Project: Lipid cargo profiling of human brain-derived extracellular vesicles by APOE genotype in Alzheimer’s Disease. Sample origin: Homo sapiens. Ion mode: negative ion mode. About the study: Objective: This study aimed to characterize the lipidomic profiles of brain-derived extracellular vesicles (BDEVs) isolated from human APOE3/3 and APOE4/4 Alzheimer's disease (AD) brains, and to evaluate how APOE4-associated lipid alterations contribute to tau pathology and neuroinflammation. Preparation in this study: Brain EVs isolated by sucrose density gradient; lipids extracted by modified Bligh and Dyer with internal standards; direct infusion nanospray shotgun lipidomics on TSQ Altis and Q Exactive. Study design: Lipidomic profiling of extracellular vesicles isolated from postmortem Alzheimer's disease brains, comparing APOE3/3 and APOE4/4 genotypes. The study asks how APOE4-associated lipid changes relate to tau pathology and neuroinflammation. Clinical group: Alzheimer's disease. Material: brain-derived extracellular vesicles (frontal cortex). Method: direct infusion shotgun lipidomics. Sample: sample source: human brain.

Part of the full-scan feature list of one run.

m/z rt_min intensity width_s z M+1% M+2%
562.315 1.97 8.1e4 5 - - -
975.837 1.97 4.7e4 3 - - -
736.952 1.97 4.3e4 3 - - -
660.555 1.97 4.2e4 4 - - -
886.924 1.97 4.0e4 7 - - -
743.488 1.97 4.0e4 5 - - -
824.940 1.97 3.8e4 5 - - -
685.611 1.98 7.0e4 4 - - -
827.565 1.98 6.8e4 12 - - -
720.861 1.98 6.3e4 10 - - -
752.501 1.98 6.1e4 6 - - -
638.954 1.98 5.9e4 5 - - -
821.858 1.98 3.1e4 6 - - -
809.518 1.99 1.0e5 4 - - -
851.639 1.99 9.7e4 2 - - -
728.013 1.99 9.5e4 4 - - -
836.619 1.99 9.5e4 4 - - -
837.584 1.99 9.4e4 4 - - -
760.553 1.99 9.3e4 4 - - -
844.608 1.99 8.4e4 4 - - -
754.577 1.99 8.3e4 4 - - -
738.504 1.99 8.0e4 5 - - -
813.585 1.99 7.4e4 4 - - -
728.525 1.99 7.3e4 11 - - -
773.555 1.99 7.2e4 3 - - -
575.482 1.99 7.1e4 25 - - -
791.940 1.99 6.6e4 6 - - -
876.433 1.99 6.5e4 7 - - -
599.321 1.99 6.4e4 6 - - -
860.675 1.99 6.1e4 4 - - -
810.947 1.99 6.1e4 13 - - -
856.932 1.99 5.9e4 10 - - -
769.520 1.99 5.8e4 6 - - -
840.536 1.99 5.8e4 11 - - -
726.441 1.99 5.7e4 9 - - -
581.435 1.99 5.7e4 12 - - -
686.271 1.99 5.6e4 4 - - -
854.504 1.99 5.6e4 4 - - -
959.425 1.99 5.6e4 5 - - -
626.529 1.99 5.3e4 9 - - -
890.934 1.99 5.1e4 6 - - -
859.629 1.99 5.0e4 5 - - -
800.935 2.00 2.8e4 4 - - -
674.269 2.04 7.2e4 9 - - -
934.539 2.04 5.4e4 4 - - -
886.944 2.04 5.3e4 10 - - -
659.521 2.04 5.1e4 6 - - -
874.583 2.04 4.7e4 6 - - -
853.580 2.05 7.9e4 7 - - -
820.514 2.05 7.8e4 6 1 60 -
880.499 2.05 7.1e4 15 - - -
752.562 2.05 7.0e4 8 - - -
562.589 2.05 6.8e4 5 - - -
796.515 2.05 6.6e4 10 - - -
668.964 2.05 6.2e4 10 - - -
804.517 2.05 6.0e4 11 - - -
974.791 2.05 5.4e4 5 - - -
708.939 2.05 4.5e4 4 - - -
654.561 2.05 4.3e4 16 - - -
879.672 2.05 4.2e4 3 - - -
990.927 2.05 3.7e4 3 - - -
641.949 2.06 6.0e4 14 - - -
882.514 2.06 5.6e4 12 - - -
587.319 2.07 4.8e4 6 - - -
560.592 2.08 6.2e4 8 - - -
860.538 2.08 4.9e4 7 - - -
868.535 2.08 4.4e4 5 - - -
661.548 2.08 4.1e4 4 - - -
740.539 2.08 3.7e4 6 - - -
724.989 2.09 8.9e4 6 - - -
755.544 2.09 6.1e4 5 - - -
737.493 2.09 6.1e4 19 - - -
851.565 2.09 6.1e4 9 - - -
750.938 2.09 5.8e4 9 - - -
890.603 2.09 5.1e4 6 - - -
722.514 2.09 5.0e4 5 - - -
843.632 2.09 4.8e4 4 - - -
659.539 2.09 3.8e4 5 - - -
818.629 2.09 3.8e4 5 - - -
736.406 2.09 3.4e4 3 - - -
774.545 2.10 1.0e5 6 - - -
848.654 2.10 5.8e4 9 - - -
794.568 2.10 5.1e4 6 - - -
870.516 2.10 5.0e4 7 - - -
870.929 2.10 4.7e4 11 - - -
811.569 2.10 4.7e4 4 - - -
853.848 2.10 4.7e4 9 - - -
721.503 2.10 4.7e4 3 - - -
860.657 2.10 4.6e4 7 - - -
556.305 2.10 4.4e4 3 - - -
799.533 2.10 4.4e4 4 - - -
805.504 2.10 3.7e4 7 - - -
778.904 2.10 3.6e4 4 - - -
685.611 2.11 7.0e4 14 - - -
684.946 2.15 8.5e4 4 - - -
892.646 2.15 8.2e4 19 - - -
604.517 2.15 7.4e4 23 - - -
681.504 2.15 6.7e4 13 - - -
726.441 2.15 6.5e4 4 - - -
856.932 2.15 5.8e4 4 - - -
697.611 2.15 5.2e4 9 - - -
773.554 2.15 5.0e4 6 - - -
575.958 2.15 5.7e4 9 - - -
668.576 2.15 4.3e4 5 - - -
826.436 2.16 7.7e4 7 - - -
641.949 2.16 6.3e4 6 - - -
640.949 2.16 4.9e4 5 - - -
800.935 2.16 4.6e4 5 - - -
956.925 2.16 4.5e4 3 - - -
824.941 2.16 4.4e4 5 - - -
562.588 2.16 4.3e4 6 - - -
627.454 2.16 4.1e4 4 - - -
570.966 2.16 3.5e4 5 - - -
718.961 2.16 3.3e4 5 - - -
859.431 2.22 4.8e4 4 - - -
834.951 2.22 4.3e4 9 - - -
631.508 2.22 3.4e4 4 - - -
823.566 2.23 4.8e4 5 - - -
601.323 2.23 4.2e4 6 - - -
740.524 2.23 4.0e4 4 - - -
658.239 2.23 3.8e4 4 - - -
630.208 2.23 2.9e4 7 - - -
860.539 2.24 4.4e4 4 - - -
780.952 2.24 4.3e4 9 - - -
860.675 2.24 4.0e4 5 - - -
890.686 2.24 3.8e4 3 - - -
740.539 2.24 3.5e4 3 - - -
571.498 2.24 2.9e4 6 - - -
743.543 2.25 1.0e5 8 - - -
736.952 2.25 5.2e4 9 - - -
904.932 2.25 4.7e4 6 - - -
661.548 2.25 4.2e4 6 - - -
660.555 2.25 4.1e4 7 - - -
729.564 2.26 6.7e4 9 - - -
821.518 2.26 6.1e4 4 - - -
726.442 2.26 5.4e4 9 - - -
781.538 2.26 5.2e4 4 - - -
729.545 2.26 5.1e4 6 - - -
830.594 2.26 4.8e4 3 - - -
751.530 2.28 6.7e4 6 - - -
659.521 2.28 5.6e4 9 - - -
674.269 2.28 4.9e4 7 - - -
743.488 2.28 4.8e4 6 - - -
725.514 2.28 4.8e4 5 - - -
959.928 2.28 4.4e4 4 - - -
856.932 2.28 4.1e4 6 - - -
804.956 2.29 3.1e4 4 - - -
743.443 2.30 1.0e5 7 - - -
848.654 2.30 8.9e4 5 - - -
670.944 2.30 8.5e4 16 - - -
788.945 2.30 6.9e4 6 - - -
824.939 2.30 6.4e4 5 - - -
752.947 2.30 5.8e4 14 - - -
720.861 2.30 5.6e4 6 - - -
952.933 2.30 5.5e4 15 - - -
668.964 2.30 5.3e4 9 - - -
976.426 2.30 5.3e4 8 - - -
702.950 2.30 5.2e4 4 - - -
900.927 2.30 4.9e4 4 - - -
819.554 2.30 4.7e4 8 - - -
739.511 2.30 4.3e4 4 - - -
626.529 2.30 4.2e4 4 - - -
650.945 2.30 4.1e4 5 - - -
566.443 2.30 4.1e4 5 - - -
603.477 2.30 3.6e4 6 - - -
581.435 2.30 3.4e4 4 - - -
714.504 2.31 4.5e4 5 - - -
794.952 2.31 3.8e4 4 - - -
818.956 2.31 3.1e4 4 - - -
560.592 2.32 5.6e4 5 - - -
558.594 2.32 4.0e4 4 - - -
786.950 2.36 5.0e4 5 - - -
740.944 2.36 4.9e4 2 - - -
570.966 2.36 4.6e4 12 - - -
828.900 2.36 4.4e4 6 - - -
736.952 2.38 6.0e4 9 - - -
886.944 2.38 5.8e4 16 - - -
727.493 2.38 5.0e4 7 - - -
722.515 2.38 4.7e4 4 - - -
582.284 2.39 1.0e5 3 - - -
757.504 2.39 1.0e5 3 - - -
754.577 2.39 1.0e5 3 - - -
826.436 2.39 1.0e5 5 2 122 -
926.429 2.39 9.7e4 5 2 169 -
826.491 2.39 9.7e4 4 - - -
593.452 2.39 9.7e4 5 - - -
791.543 2.39 9.7e4 4 - - -
812.510 2.39 9.6e4 5 - - -
991.920 2.39 9.3e4 3 - - -
599.530 2.39 9.3e4 3 - - -
842.628 2.39 9.2e4 4 - - -
641.949 2.39 9.1e4 6 - - -
876.433 2.39 9.1e4 4 2 111 -
574.958 2.39 9.1e4 13 - - -
798.531 2.39 9.0e4 3 - - -
728.524 2.39 8.9e4 4 - - -
691.947 2.39 8.9e4 6 - - -
760.444 2.39 8.7e4 4 2 129 -
742.498 2.39 8.7e4 3 - - -
608.954 2.39 8.6e4 11 - - -
